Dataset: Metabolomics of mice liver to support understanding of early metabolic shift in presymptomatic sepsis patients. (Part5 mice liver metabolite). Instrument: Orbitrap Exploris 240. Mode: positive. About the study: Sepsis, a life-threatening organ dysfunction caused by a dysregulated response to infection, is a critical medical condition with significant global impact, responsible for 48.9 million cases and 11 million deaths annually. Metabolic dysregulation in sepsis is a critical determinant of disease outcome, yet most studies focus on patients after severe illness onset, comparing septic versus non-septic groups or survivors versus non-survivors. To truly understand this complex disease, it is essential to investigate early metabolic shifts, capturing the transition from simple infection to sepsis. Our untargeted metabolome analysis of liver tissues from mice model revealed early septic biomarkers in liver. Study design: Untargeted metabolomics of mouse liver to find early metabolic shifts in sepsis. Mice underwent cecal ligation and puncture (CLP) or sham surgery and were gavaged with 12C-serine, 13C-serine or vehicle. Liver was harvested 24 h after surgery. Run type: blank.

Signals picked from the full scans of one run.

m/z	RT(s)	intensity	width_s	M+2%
297.204	435	1.0e5	5	-
127.015	435	4.1e5	3	-
709.446	435	2.5e5	3	-
181.122	435	1.5e5	15	-
198.185	436	4.2e5	3	-
488.158	436	2.5e5	3	-
225.149	436	1.3e5	7	-
93.070	437	4.2e5	3	-
133.065	437	3.1e5	3	-
201.089	437	2.7e5	3	-
193.122	437	2.3e5	3	-
199.169	437	1.4e5	11	-
183.102	437	4.1e5	8	-
200.107	437	1.9e5	3	-
183.138	437	1.7e5	5	-
88.968	437	1.5e5	42	-
123.117	438	3.4e5	13	-
109.101	439	3.8e5	13	-
195.138	439	2.6e5	7	-
173.117	440	3.9e5	7	-
776.307	440	2.7e5	5	-
164.984	441	2.3e5	15	-
314.850	441	2.1e5	46	-
213.149	441	2.7e5	7	-
734.719	443	3.6e5	4	-
866.904	444	4.2e5	3	-
85.065	444	3.9e5	3	-
884.911	445	4.2e5	4	-
788.685	445	3.0e5	3	-
187.133	445	2.9e5	3	-
169.122	446	2.8e5	3	-
251.185	447	3.1e5	3	-
942.685	447	2.9e5	6	-
167.107	450	4.1e5	19	-
186.149	453	3.6e5	3	-
101.060	453	2.6e5	12	-
882.081	453	3.3e5	4	-
177.127	455	1.8e5	5	-
151.112	455	3.6e5	8	-
215.164	455	2.7e5	9	-
179.143	456	3.1e5	5	-
227.127	456	2.9e5	7	-
225.110	457	3.7e5	5	-
795.273	457	3.1e5	5	-
232.191	457	2.5e5	4	-
213.149	458	2.9e5	13	-
227.163	458	1.7e5	3	-
311.183	459	2.5e5	5	-
209.115	460	3.4e5	3	-
211.133	460	2.2e5	7	-
354.285	460	2.0e5	7	-
187.133	460	4.0e5	3	-
169.122	460	2.9e5	21	-
137.096	460	2.7e5	4	-
271.190	460	2.5e5	7	-
256.191	460	2.3e5	5	-
240.196	460	2.2e5	4	-
251.200	460	1.9e5	4	-
201.148	461	2.8e5	7	-
536.406	461	2.5e5	3	-
353.266	461	2.4e5	8	-
283.263	461	2.0e5	7	-
123.117	462	2.5e5	5	-
177.127	462	1.7e5	3	-
235.169	463	2.5e5	7	-
200.165	464	4.1e5	3	-
183.138	464	2.3e5	3	-
199.180	465	4.0e5	6	-
141.091	465	2.2e5	15	-
203.086	466	4.2e5	14	-
97.101	466	4.1e5	3	-
210.185	466	3.8e5	3	-
133.101	466	2.8e5	3	-
115.075	466	2.6e5	5	-
139.112	466	2.6e5	4	-
135.117	466	2.3e5	3	-
121.101	466	2.0e5	9	-
107.086	466	2.1e5	20	-
279.093	467	3.6e5	3	-
241.178	468	3.7e5	3	-
217.143	468	2.9e5	5	-
123.080	468	2.3e5	25	-
271.190	468	1.4e5	4	-
255.195	468	1.9e5	3	-
365.303	468	1.9e5	6	-
304.175	468	1.7e5	86	-
388.254	468	1.3e5	4	-
191.164	469	4.0e5	3	-
260.222	470	3.1e5	3	-
183.138	470	2.9e5	6	-
212.165	470	2.0e5	5	-
241.141	470	4.2e5	3	-
201.148	470	2.9e5	3	-
173.117	470	1.3e5	5	-
100.076	471	3.0e5	10	-
185.154	471	2.4e5	6	-
137.132	472	3.1e5	3	-
102.091	472	2.8e5	4	-
281.174	472	2.4e5	5	-
200.164	472	1.7e5	8	-
